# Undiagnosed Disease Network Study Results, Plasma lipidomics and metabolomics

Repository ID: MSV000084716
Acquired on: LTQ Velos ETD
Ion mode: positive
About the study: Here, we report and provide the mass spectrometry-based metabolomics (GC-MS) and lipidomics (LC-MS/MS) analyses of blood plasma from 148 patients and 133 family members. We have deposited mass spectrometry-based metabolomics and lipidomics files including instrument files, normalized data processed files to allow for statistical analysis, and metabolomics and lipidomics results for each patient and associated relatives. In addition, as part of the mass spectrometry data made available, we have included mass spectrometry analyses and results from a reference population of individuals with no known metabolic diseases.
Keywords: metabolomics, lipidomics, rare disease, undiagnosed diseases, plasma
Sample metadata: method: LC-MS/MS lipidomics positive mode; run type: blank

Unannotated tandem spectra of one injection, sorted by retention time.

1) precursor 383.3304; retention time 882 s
BIG PEAKS, over 25%: m/z 365.2778, 366.3122
MID-SIZE PEAKS, 5 to 25%: m/z 107.0537, 109.1214, 163.1491, 187.1082, 239.1650, 247.2593, 271.2475, 285.2482, 297.9083, 298.9412, 301.0820, 309.2424, 323.1419, 325.1980, 347.4265, 355.2919

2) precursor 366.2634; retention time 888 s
BIG PEAKS, over 25%: m/z 279.1393, 280.9094, 296.1677, 307.1729, 331.3388, 348.2954, 349.4296
MID-SIZE PEAKS, 5 to 25%: m/z 179.1015, 181.0111, 251.0666, 278.2181, 282.0186, 284.1168, 284.8887, 306.1404, 308.8965, 324.0536, 338.0489

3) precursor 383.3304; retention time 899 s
BIG PEAKS, over 25%: m/z 365.2933
MID-SIZE PEAKS, 5 to 25%: m/z 81.0895, 157.1847, 175.1786, 189.1924, 197.1809, 239.0163, 247.3062, 296.1837, 297.9428, 299.1290, 301.0638, 307.0605, 323.2416, 325.2768, 341.1654, 347.0982
SMALL PEAKS, up to 5%: m/z 338.9436

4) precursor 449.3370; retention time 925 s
BIG PEAKS, over 25%: m/z 363.7925, 364.8765, 367.0656, 389.1275, 391.1446, 405.2520, 431.3194, 432.3814, 440.9447
MID-SIZE PEAKS, 5 to 25%: m/z 290.1500, 291.2553, 308.2883, 335.3612, 368.0502, 371.2698, 390.0800, 417.2839, 438.8696

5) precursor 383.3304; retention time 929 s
BIG PEAKS, over 25%: m/z 323.1598, 365.3066, 383.3317
MID-SIZE PEAKS, 5 to 25%: m/z 157.1165, 163.1308, 213.1085, 215.0658, 225.1449, 229.1126, 271.1693, 296.3490, 298.9533, 301.0436, 309.2420, 324.1022, 325.1514, 347.2972, 366.3554

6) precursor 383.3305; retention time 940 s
BIG PEAKS, over 25%: m/z 365.3316
MID-SIZE PEAKS, 5 to 25%: m/z 147.1857, 157.2062, 175.2208, 219.2313, 247.2833, 253.3098, 257.2560, 271.3380, 297.9602, 301.0782, 321.1891, 323.2017, 324.3041, 327.3273, 339.2158, 347.3638, 366.3976

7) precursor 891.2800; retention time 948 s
BIG PEAKS, over 25%: m/z 806.3277, 806.9723, 809.2769, 830.9866, 831.7199, 833.5837, 873.2289
MID-SIZE PEAKS, 5 to 25%: m/z 571.0743, 669.9734, 749.2625, 760.8902, 767.2249, 805.1833, 810.1325, 812.0691, 828.9187, 841.0656, 847.0465

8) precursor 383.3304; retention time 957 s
BIG PEAKS, over 25%: m/z 365.3329
MID-SIZE PEAKS, 5 to 25%: m/z 81.0912, 157.0804, 163.1347, 175.0584, 177.1906, 201.2085, 227.2146, 267.0656, 297.2470, 299.0042, 301.0353, 309.2658, 323.0757, 324.3082, 327.1862, 339.0356, 366.3059

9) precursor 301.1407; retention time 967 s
BIG PEAKS, over 25%: m/z 199.1438, 212.2249, 240.2728, 243.0615, 245.1631, 257.0466, 283.1684, 284.1734
MID-SIZE PEAKS, 5 to 25%: m/z 165.1260, 186.1038, 189.1050, 204.8988, 208.1775, 227.0929, 241.2613, 255.2480, 259.1443, 273.1816

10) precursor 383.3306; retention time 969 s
BIG PEAKS, over 25%: m/z 365.3164, 383.3324
MID-SIZE PEAKS, 5 to 25%: m/z 107.1336, 157.1686, 161.1108, 163.1237, 171.1848, 239.2464, 271.2421, 301.0824, 308.7039, 309.3040, 323.2419, 324.3319, 327.1490, 366.4048
SMALL PEAKS, up to 5%: m/z 243.2443, 253.2735

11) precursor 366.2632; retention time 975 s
BIG PEAKS, over 25%: m/z 279.1804, 281.0388, 282.3185, 348.2123, 349.3260
MID-SIZE PEAKS, 5 to 25%: m/z 187.1685, 205.1975, 240.2923, 250.3041, 251.1783, 284.9069, 296.3474, 303.1690, 306.2879, 307.2698, 308.0142, 310.3663, 330.1809

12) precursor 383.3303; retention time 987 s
BIG PEAKS, over 25%: m/z 365.3335
MID-SIZE PEAKS, 5 to 25%: m/z 128.9804, 149.1741, 239.2970, 247.2759, 271.2519, 299.1488, 301.2698, 309.1975, 323.0402, 324.3074, 325.2987, 327.3426, 337.4068, 351.3325, 355.4121, 366.3630
SMALL PEAKS, up to 5%: m/z 339.1628

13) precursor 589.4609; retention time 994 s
BIG PEAKS, over 25%: m/z 505.0293, 531.3567
MID-SIZE PEAKS, 5 to 25%: m/z 501.9639, 503.5698, 504.2842, 507.1831, 507.8162, 529.0935, 545.9499, 570.8792, 571.6137, 572.4553, 583.5919
SMALL PEAKS, up to 5%: m/z 371.0821, 463.5461, 513.6902, 529.7866, 545.2150

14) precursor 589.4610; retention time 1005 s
BIG PEAKS, over 25%: m/z 531.4032
MID-SIZE PEAKS, 5 to 25%: m/z 504.0388, 505.1215, 507.1503, 529.4208, 570.9051, 571.6871
SMALL PEAKS, up to 5%: m/z 169.1962, 243.0111, 431.3871, 501.4935, 508.0270, 513.2114, 530.1022, 543.5193, 545.2551, 546.6028, 554.3506

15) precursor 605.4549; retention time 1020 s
BIG PEAKS, over 25%: m/z 519.7212, 521.0803, 523.1918, 545.2446, 547.1022, 586.6823, 587.6113, 588.4349
MID-SIZE PEAKS, 5 to 25%: m/z 461.9734, 508.7196, 524.2528, 531.4827, 543.7384, 546.0180, 562.1994, 567.6224, 569.0941, 591.0129

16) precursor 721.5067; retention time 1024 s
BIG PEAKS, over 25%: m/z 597.5292, 636.0432, 637.0038, 639.0883, 640.0334, 661.2994, 663.0629, 663.6754, 677.1631
MID-SIZE PEAKS, 5 to 25%: m/z 183.9984, 373.2084, 440.3312, 533.3223, 621.6053, 634.4492, 702.9982, 703.6320, 704.4512

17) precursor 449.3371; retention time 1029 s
BIG PEAKS, over 25%: m/z 364.0192, 365.0414, 366.8930, 389.1512, 391.2076, 431.4179, 432.6978
MID-SIZE PEAKS, 5 to 25%: m/z 128.9711, 219.1133, 285.0390, 306.9828, 362.1718, 392.2231, 406.9091, 413.2719, 421.1833, 422.9962, 440.2966

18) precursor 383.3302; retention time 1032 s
BIG PEAKS, over 25%: m/z 301.1895, 365.4103
MID-SIZE PEAKS, 5 to 25%: m/z 109.1239, 113.1047, 199.0407, 217.2100, 235.2582, 267.1681, 285.3306, 296.3110, 297.9802, 303.3158, 323.1192, 324.2649, 325.2094, 327.0667, 355.3024, 366.3954

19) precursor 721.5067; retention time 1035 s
BIG PEAKS, over 25%: m/z 636.1233, 637.0854, 638.9653, 659.2083, 661.2773, 663.4464, 703.6407, 704.4315
MID-SIZE PEAKS, 5 to 25%: m/z 423.1024, 558.6469, 597.4655, 623.5887, 664.4260, 665.4324, 677.0833, 679.0917, 690.8431, 706.1296

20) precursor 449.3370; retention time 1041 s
BIG PEAKS, over 25%: m/z 285.1369, 333.0694, 337.2434, 364.0237, 365.0476, 367.0888, 368.2756, 384.9978, 389.2512, 390.0973, 391.3208, 392.1578, 405.2282, 431.4064, 432.4548, 433.1340
MID-SIZE PEAKS, 5 to 25%: m/z 309.1843, 361.4236

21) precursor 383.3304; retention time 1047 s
BIG PEAKS, over 25%: m/z 327.0295, 365.3128
MID-SIZE PEAKS, 5 to 25%: m/z 109.0517, 128.9009, 157.0637, 165.0751, 187.1907, 245.2540, 247.2645, 297.9255, 299.1580, 301.0079, 322.1160, 323.1730, 324.1769, 324.8765, 347.2125, 366.2129

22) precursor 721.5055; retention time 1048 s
BIG PEAKS, over 25%: m/z 636.2047, 637.2332, 660.8779, 661.5470, 663.3763, 703.3570
MID-SIZE PEAKS, 5 to 25%: m/z 602.9913, 604.3464, 617.7227, 624.6198, 638.8126, 639.4758, 640.1349, 648.5081, 662.4372, 664.1527, 676.8521, 704.4252

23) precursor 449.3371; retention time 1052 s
BIG PEAKS, over 25%: m/z 284.9915, 364.0618, 365.0050, 389.3264, 390.9782, 431.3416
MID-SIZE PEAKS, 5 to 25%: m/z 293.1887, 318.1283, 333.3881, 361.2600, 362.7942, 366.9509, 367.9659, 390.2876, 393.3520, 404.9351, 432.3027, 433.1737

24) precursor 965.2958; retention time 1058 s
BIG PEAKS, over 25%: m/z 880.3277, 881.1813, 907.3707, 921.2375, 922.0764, 947.7448
MID-SIZE PEAKS, 5 to 25%: m/z 336.3198, 726.5029, 796.6934, 821.8054, 842.3112, 869.5478, 883.9147, 902.1294, 902.8497, 904.6488, 956.1741, 956.8022

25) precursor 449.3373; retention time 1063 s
BIG PEAKS, over 25%: m/z 362.1635, 363.9909, 364.9695, 367.1105, 389.2782, 390.0441, 391.1045, 392.0363, 406.7287, 413.3730, 431.3440
MID-SIZE PEAKS, 5 to 25%: m/z 128.9608, 167.1391, 285.0294, 338.3316, 411.1931, 433.2136, 438.6534

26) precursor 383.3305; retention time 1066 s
BIG PEAKS, over 25%: m/z 365.3429
MID-SIZE PEAKS, 5 to 25%: m/z 157.1142, 177.1671, 211.2557, 243.1846, 247.2198, 253.2241, 280.9789, 297.9313, 299.2650, 301.1125, 311.1698, 323.2050, 324.2976, 325.1395, 327.1718, 341.2789, 366.3338

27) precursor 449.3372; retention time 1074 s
BIG PEAKS, over 25%: m/z 363.8954, 389.1621, 391.1295, 431.2810, 449.3387
MID-SIZE PEAKS, 5 to 25%: m/z 284.8694, 335.2000, 364.8841, 367.0025, 367.9221, 375.1362, 389.8641, 391.8953, 393.4134, 405.2619, 413.2079, 432.3146, 433.1767

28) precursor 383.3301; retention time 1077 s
BIG PEAKS, over 25%: m/z 365.3597
MID-SIZE PEAKS, 5 to 25%: m/z 106.9577, 111.1246, 157.1191, 175.1937, 201.2262, 253.1406, 271.1827, 295.2523, 297.9723, 301.2011, 311.9882, 323.2783, 324.3648, 325.2393, 341.2108, 355.3448, 366.4409

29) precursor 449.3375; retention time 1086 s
BIG PEAKS, over 25%: m/z 321.7364, 363.9748, 365.0584, 366.9482, 367.7691, 389.3839, 390.9355, 405.1168, 407.3734, 413.4067, 431.4376, 432.2456, 438.6619, 444.0241
MID-SIZE PEAKS, 5 to 25%: m/z 128.9543, 306.0945, 351.3366, 433.0018

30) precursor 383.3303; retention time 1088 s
BIG PEAKS, over 25%: m/z 301.2506, 365.3925
MID-SIZE PEAKS, 5 to 25%: m/z 135.1709, 145.1617, 163.1288, 211.2057, 217.0360, 247.3075, 271.3006, 287.2726, 298.0150, 309.2599, 323.3820, 325.1558, 337.3375, 341.4092, 347.3301, 366.3929

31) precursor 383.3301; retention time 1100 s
BIG PEAKS, over 25%: m/z 365.3158
MID-SIZE PEAKS, 5 to 25%: m/z 107.1380, 163.1662, 229.2304, 239.2626, 283.1350, 298.0370, 299.2152, 301.3103, 323.1430, 327.2388, 338.9542, 355.3831, 366.3621
SMALL PEAKS, up to 5%: m/z 157.0124, 197.2404, 219.1048, 233.2514

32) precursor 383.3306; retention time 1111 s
BIG PEAKS, over 25%: m/z 301.1264, 365.2592, 366.2627
MID-SIZE PEAKS, 5 to 25%: m/z 157.0022, 163.1306, 173.2188, 219.1347, 229.1868, 239.1594, 247.2258, 253.1224, 271.2255, 285.3041, 299.0840, 309.3593, 323.1109, 324.6687, 338.8772

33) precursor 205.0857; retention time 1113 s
BIG PEAKS, over 25%: m/z 149.0730
MID-SIZE PEAKS, 5 to 25%: m/z 144.0640, 163.2103, 182.0090
SMALL PEAKS, up to 5%: m/z 107.0774, 144.8694, 147.1618, 147.9056

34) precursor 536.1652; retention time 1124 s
BIG PEAKS, over 25%: m/z 149.0449, 281.0510, 299.0616, 415.0366
MID-SIZE PEAKS, 5 to 25%: m/z 147.0657, 167.0556, 221.0845, 223.0639, 239.0950, 326.9656, 341.0180, 344.9763, 359.0284
SMALL PEAKS, up to 5%: m/z 225.0429, 355.0701, 503.1081

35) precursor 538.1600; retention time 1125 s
BIG PEAKS, over 25%: m/z 149.0449, 151.0417, 281.0508, 282.0514, 283.0481, 299.0615, 300.0624, 301.0587, 346.9742, 417.0346
MID-SIZE PEAKS, 5 to 25%: m/z 147.0656, 167.0555, 221.0843, 223.0656, 328.9630, 343.0154, 361.0266, 415.0352

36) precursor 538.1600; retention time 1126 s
BIG PEAKS, over 25%: m/z 505.0738, 521.1603
MID-SIZE PEAKS, 5 to 25%: m/z 281.0594, 283.0567, 520.5364
SMALL PEAKS, up to 5%: m/z 282.0656, 299.0136, 301.0660

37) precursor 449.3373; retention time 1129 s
BIG PEAKS, over 25%: m/z 366.9638, 391.2617, 431.3068
MID-SIZE PEAKS, 5 to 25%: m/z 129.0343, 277.3359, 285.1084, 289.2338, 291.1377, 353.4164, 363.9854, 364.8741, 368.1860, 389.3008, 390.3359, 405.2424, 432.3171, 433.1470, 441.1922

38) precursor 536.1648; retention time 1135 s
BIG PEAKS, over 25%: m/z 149.0448, 281.0509, 299.0613, 415.0363
MID-SIZE PEAKS, 5 to 25%: m/z 128.9533, 147.0656, 167.0555, 221.0844, 223.0642, 326.9656, 341.0179, 344.9766, 359.0267
SMALL PEAKS, up to 5%: m/z 110.1483, 225.0441, 239.0940, 379.7466

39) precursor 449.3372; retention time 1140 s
BIG PEAKS, over 25%: m/z 364.0868, 364.9656, 367.0589, 389.2818, 391.3241, 431.3767, 432.2189
MID-SIZE PEAKS, 5 to 25%: m/z 165.1055, 285.0459, 313.1735, 334.2262, 367.9801, 376.1821, 390.1222, 404.9368, 407.3409, 413.4619, 433.3587

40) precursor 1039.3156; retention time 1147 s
BIG PEAKS, over 25%: m/z 769.8699, 903.7270, 924.5998, 953.9745, 954.7862, 956.9515, 957.9117, 979.2363, 995.5563, 996.7619, 1021.6633
MID-SIZE PEAKS, 5 to 25%: m/z 858.9526, 884.8227, 920.3411, 939.5117, 955.4966, 981.7052, 1022.9337

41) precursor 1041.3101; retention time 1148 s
BIG PEAKS, over 25%: m/z 946.3458, 956.0623, 956.9116, 959.3265, 981.1445, 1023.8984
MID-SIZE PEAKS, 5 to 25%: m/z 571.4329, 692.6529, 784.6053, 855.9501, 868.7486, 923.0496, 935.3477, 981.9039, 983.0264, 983.7676, 997.6214, 1028.6971

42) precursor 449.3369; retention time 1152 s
BIG PEAKS, over 25%: m/z 363.8672, 389.2289, 391.3379, 431.3538
MID-SIZE PEAKS, 5 to 25%: m/z 285.0211, 319.3375, 346.3806, 353.1886, 364.9150, 367.0397, 368.1739, 390.6741, 393.2715, 405.2078, 406.6629, 413.1731, 432.3314, 440.1392

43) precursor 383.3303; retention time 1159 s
BIG PEAKS, over 25%: m/z 365.3481
MID-SIZE PEAKS, 5 to 25%: m/z 163.1532, 201.0494, 211.2281, 243.3051, 247.2638, 248.2956, 297.3672, 298.0959, 299.1234, 301.1495, 323.2618, 324.1975, 325.1405, 326.1122, 327.3480, 339.2966, 366.4469

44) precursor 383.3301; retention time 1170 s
BIG PEAKS, over 25%: m/z 325.1377, 365.2847
MID-SIZE PEAKS, 5 to 25%: m/z 157.1267, 163.1084, 175.0626, 219.0999, 231.2114, 247.1889, 253.1380, 287.2169, 296.0868, 299.0428, 301.1751, 323.2351, 324.1006, 341.2127, 347.2553, 366.2737

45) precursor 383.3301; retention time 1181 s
BIG PEAKS, over 25%: m/z 301.1429, 323.1804, 365.2584
MID-SIZE PEAKS, 5 to 25%: m/z 213.1060, 227.1769, 247.3008, 257.1694, 271.2696, 295.2385, 297.7871, 299.0237, 302.1032, 324.3163, 325.3031, 327.1136, 337.4024, 339.1072, 366.3096

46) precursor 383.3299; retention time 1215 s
BIG PEAKS, over 25%: m/z 301.2573, 323.2553, 365.3261
MID-SIZE PEAKS, 5 to 25%: m/z 159.1885, 163.1380, 183.1551, 239.1913, 243.3055, 247.2994, 253.2339, 257.2838, 271.1628, 295.1903, 298.9261, 309.3055, 325.1907, 327.1777, 366.3662

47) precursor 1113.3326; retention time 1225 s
BIG PEAKS, over 25%: m/z 973.4877, 1026.3727, 1028.1409, 1028.8630, 1053.8931, 1054.8052, 1057.8076, 1067.7229, 1068.6692, 1069.6290, 1076.1299, 1096.2373, 1104.2141
MID-SIZE PEAKS, 5 to 25%: m/z 932.2086, 1016.5583, 1030.2789, 1039.0081, 1084.6703

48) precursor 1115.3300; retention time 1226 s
BIG PEAKS, over 25%: m/z 653.4013, 811.8519, 818.6970, 869.6096, 948.8624, 975.6566, 1030.2620, 1033.3052, 1047.5354, 1054.9158, 1056.3444, 1057.7921, 1070.9994, 1073.3080, 1084.0084, 1097.9884
MID-SIZE PEAKS, 5 to 25%: m/z 878.7872, 1053.6021

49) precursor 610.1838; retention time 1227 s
BIG PEAKS, over 25%: m/z 221.0845, 355.0697
MID-SIZE PEAKS, 5 to 25%: m/z 149.0449, 239.0950, 266.9990, 281.0510, 285.0096, 299.0615, 400.9845, 415.0363, 418.9953
SMALL PEAKS, up to 5%: m/z 147.0657, 167.0555, 225.0427, 344.9763, 489.0561

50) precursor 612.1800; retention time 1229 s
BIG PEAKS, over 25%: m/z 221.0844, 355.0697, 356.0706, 357.0677
MID-SIZE PEAKS, 5 to 25%: m/z 149.0448, 222.0851, 223.0807, 239.0950, 281.0508, 283.0482, 285.0094, 286.0099, 287.0068, 299.0614, 301.0587, 402.9824, 417.0346, 420.9927

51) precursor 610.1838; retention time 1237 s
BIG PEAKS, over 25%: m/z 221.0845, 355.0697
MID-SIZE PEAKS, 5 to 25%: m/z 149.0448, 239.0949, 266.9989, 281.0509, 285.0094, 299.0615, 400.9844, 415.0366, 418.9951
SMALL PEAKS, up to 5%: m/z 147.0653, 167.0551, 326.9653, 344.9762, 489.0580

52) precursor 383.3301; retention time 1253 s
BIG PEAKS, over 25%: m/z 365.3401
MID-SIZE PEAKS, 5 to 25%: m/z 123.1505, 239.2000, 247.1996, 251.1941, 253.2459, 271.2577, 281.2660, 283.2840, 295.1749, 298.9182, 301.1668, 305.2864, 323.2612, 325.2399, 327.1352, 339.0287, 366.3270

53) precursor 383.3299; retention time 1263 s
BIG PEAKS, over 25%: m/z 301.1454, 323.1734, 327.0384, 365.2271
MID-SIZE PEAKS, 5 to 25%: m/z 163.1433, 175.1210, 183.0926, 213.1289, 251.0116, 253.0931, 296.2909, 297.8050, 298.9960, 325.1322, 326.0159, 341.1441, 347.3688, 366.0619

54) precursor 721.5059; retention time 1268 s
BIG PEAKS, over 25%: m/z 635.8688, 636.7458, 639.2139, 660.7493, 661.5577, 663.6727, 702.5776, 703.6674, 704.5979
MID-SIZE PEAKS, 5 to 25%: m/z 435.9329, 465.1736, 574.6738, 593.5106, 597.5382, 603.0278, 605.0567, 657.4562, 677.6683

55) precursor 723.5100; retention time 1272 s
BIG PEAKS, over 25%: m/z 638.2085, 663.4968, 664.4479, 706.4468
MID-SIZE PEAKS, 5 to 25%: m/z 583.4593, 608.1438, 625.4221, 637.3998, 639.2491, 641.0691, 642.1349, 662.7720, 665.3768, 679.8470, 704.8766, 705.6290
SMALL PEAKS, up to 5%: m/z 606.8615, 627.1777

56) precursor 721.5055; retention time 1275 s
BIG PEAKS, over 25%: m/z 437.1567, 558.2677, 563.4050, 589.2746, 636.3546, 638.3719, 663.5433, 703.1141, 703.7965, 704.6264
MID-SIZE PEAKS, 5 to 25%: m/z 372.1642, 433.4497, 464.2720, 574.4103, 633.5374, 637.0184, 639.3816, 661.5097

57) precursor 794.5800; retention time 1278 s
BIG PEAKS, over 25%: m/z 523.4479, 709.1636, 710.1374, 712.2579, 736.4629, 776.7786
MID-SIZE PEAKS, 5 to 25%: m/z 495.5144, 521.5227, 552.7102, 609.3984, 713.0179, 718.6408, 734.4284, 735.4398, 738.4110, 752.5011, 764.5825, 777.7434

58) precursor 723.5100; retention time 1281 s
BIG PEAKS, over 25%: m/z 625.4745, 637.9494, 638.9477, 641.6226, 663.4723, 664.5186, 665.5290, 704.8107, 705.5959, 706.5503
MID-SIZE PEAKS, 5 to 25%: m/z 599.5920, 603.5773, 605.2733, 639.7025, 640.7210, 679.1273, 680.3239, 681.0282

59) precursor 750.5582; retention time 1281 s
BIG PEAKS, over 25%: m/z 495.2655, 551.3287, 607.3913
MID-SIZE PEAKS, 5 to 25%: m/z 663.4534, 674.4941
SMALL PEAKS, up to 5%: m/z 104.1053, 128.9530, 133.1736, 217.7632, 261.1257, 267.9523, 318.7532, 439.2076, 707.4752

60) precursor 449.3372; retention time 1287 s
BIG PEAKS, over 25%: m/z 363.9743, 367.0661, 389.2640, 390.9319, 431.3793, 432.1617
MID-SIZE PEAKS, 5 to 25%: m/z 305.0365, 306.2265, 333.0775, 349.2334, 365.0540, 368.0087, 377.0619, 382.1474, 390.1527, 413.4572, 418.4725, 438.6508

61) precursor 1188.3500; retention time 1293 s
BIG PEAKS, over 25%: m/z 1104.0869, 1130.6372, 1145.3091, 1170.2809, 1173.9786
MID-SIZE PEAKS, 5 to 25%: m/z 674.7111, 825.7174, 845.6134, 1022.4750, 1023.5510, 1059.8707, 1063.2838, 1090.7332, 1103.3174, 1106.2939, 1146.4932, 1148.4845, 1171.0414

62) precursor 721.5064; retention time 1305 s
BIG PEAKS, over 25%: m/z 535.4843, 615.1573, 623.7239, 635.6516, 636.3708, 637.1418, 661.3097, 663.5292, 702.7489, 703.6516, 704.6013
MID-SIZE PEAKS, 5 to 25%: m/z 482.4437, 492.9869, 571.5193, 574.5535, 618.8464, 677.1250, 685.7957

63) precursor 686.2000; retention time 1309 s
BIG PEAKS, over 25%: m/z 149.0449, 221.0847, 225.0428, 239.0952, 285.0097, 341.0183, 342.0175, 343.0153, 355.0695, 356.0706, 357.0678, 359.0279, 360.0291, 361.0266, 431.0860
MID-SIZE PEAKS, 5 to 25%: m/z 223.0790, 402.9832, 429.0905

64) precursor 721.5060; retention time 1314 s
BIG PEAKS, over 25%: m/z 636.3309, 639.2837, 661.5229, 663.5862, 702.7992, 703.7585
MID-SIZE PEAKS, 5 to 25%: m/z 437.2474, 523.3900, 575.6529, 590.4334, 604.5603, 623.7342, 633.8885, 634.7693, 677.4854, 685.8198, 694.7511, 704.6420

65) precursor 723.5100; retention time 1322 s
BIG PEAKS, over 25%: m/z 599.9983, 638.3417, 639.3073, 641.3171, 655.2678, 663.4600, 664.5722, 665.6517, 693.3983, 704.9312, 705.7635, 706.6741
MID-SIZE PEAKS, 5 to 25%: m/z 480.5355, 553.3458, 598.6367, 608.8012, 677.6267, 687.5525

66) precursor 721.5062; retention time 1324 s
BIG PEAKS, over 25%: m/z 463.4910, 492.5194, 575.3281, 595.2673, 634.4125, 635.5406, 636.6658, 637.4037, 639.3451, 661.7357, 663.3787, 664.1838, 675.7777, 702.7375, 703.5782
MID-SIZE PEAKS, 5 to 25%: m/z 480.5095, 483.4606, 551.5689

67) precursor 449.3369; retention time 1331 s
BIG PEAKS, over 25%: m/z 363.9927, 366.9198, 389.2389, 391.2037, 414.2526, 431.3109
MID-SIZE PEAKS, 5 to 25%: m/z 284.9758, 303.0551, 331.2702, 335.2524, 342.7952, 361.2526, 365.0341, 375.1957, 390.1790, 413.2776, 432.3980, 440.7475

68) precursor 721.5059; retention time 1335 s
BIG PEAKS, over 25%: m/z 465.4973, 635.7003, 636.3696, 661.3193, 663.0939, 663.8189, 703.5204
MID-SIZE PEAKS, 5 to 25%: m/z 437.4938, 561.7725, 577.4804, 597.5978, 606.0843, 623.7310, 637.1423, 639.1473, 639.7535, 691.1235, 692.7695

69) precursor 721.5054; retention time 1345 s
BIG PEAKS, over 25%: m/z 636.1691, 637.0927, 638.9146, 661.1070, 663.5878, 702.6821, 703.6509, 704.4187
MID-SIZE PEAKS, 5 to 25%: m/z 373.1222, 463.2379, 479.3209, 625.4308, 633.4855, 653.7559, 659.5037, 662.9517, 677.0524, 694.6097

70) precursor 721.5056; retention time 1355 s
BIG PEAKS, over 25%: m/z 636.2444, 637.1864, 639.5096, 661.3760, 663.5063, 694.7930, 702.7542, 703.6595, 704.6234
MID-SIZE PEAKS, 5 to 25%: m/z 437.3891, 463.4678, 465.2922, 537.7595, 579.3119, 653.0269, 659.9149, 664.3392, 677.6925

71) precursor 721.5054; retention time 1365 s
BIG PEAKS, over 25%: m/z 721.5048
MID-SIZE PEAKS, 5 to 25%: m/z 537.3692, 636.5756, 638.8583, 661.4846, 663.4886, 677.4903, 694.5908, 702.7027, 703.6291
SMALL PEAKS, up to 5%: m/z 527.1207, 633.5376, 635.3275, 637.5561, 660.5241, 675.5822, 685.4126, 686.7552

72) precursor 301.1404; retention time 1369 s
BIG PEAKS, over 25%: m/z 161.0503, 213.1072, 240.2432, 241.0767, 259.1965, 283.1732, 284.1678, 301.1384
MID-SIZE PEAKS, 5 to 25%: m/z 115.1130, 188.9936, 219.0273, 225.1524, 232.8548, 242.0185, 243.0859, 265.2632, 267.1593, 282.1791

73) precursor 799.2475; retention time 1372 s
BIG PEAKS, over 25%: m/z 184.0729
MID-SIZE PEAKS, 5 to 25%: m/z 93.0373, 106.8950, 128.9540, 173.9069, 261.8936, 295.0661, 303.0864, 365.9742, 367.3030, 367.6825, 452.8947, 627.6127, 713.4806

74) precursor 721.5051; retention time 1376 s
BIG PEAKS, over 25%: m/z 623.4280, 636.2102, 639.4343, 661.4213, 663.3066, 702.6478, 703.5433, 704.5383
MID-SIZE PEAKS, 5 to 25%: m/z 465.2570, 483.2939, 495.3962, 601.2073, 634.8326, 637.0334, 660.4857, 675.4742, 678.4324, 714.8867
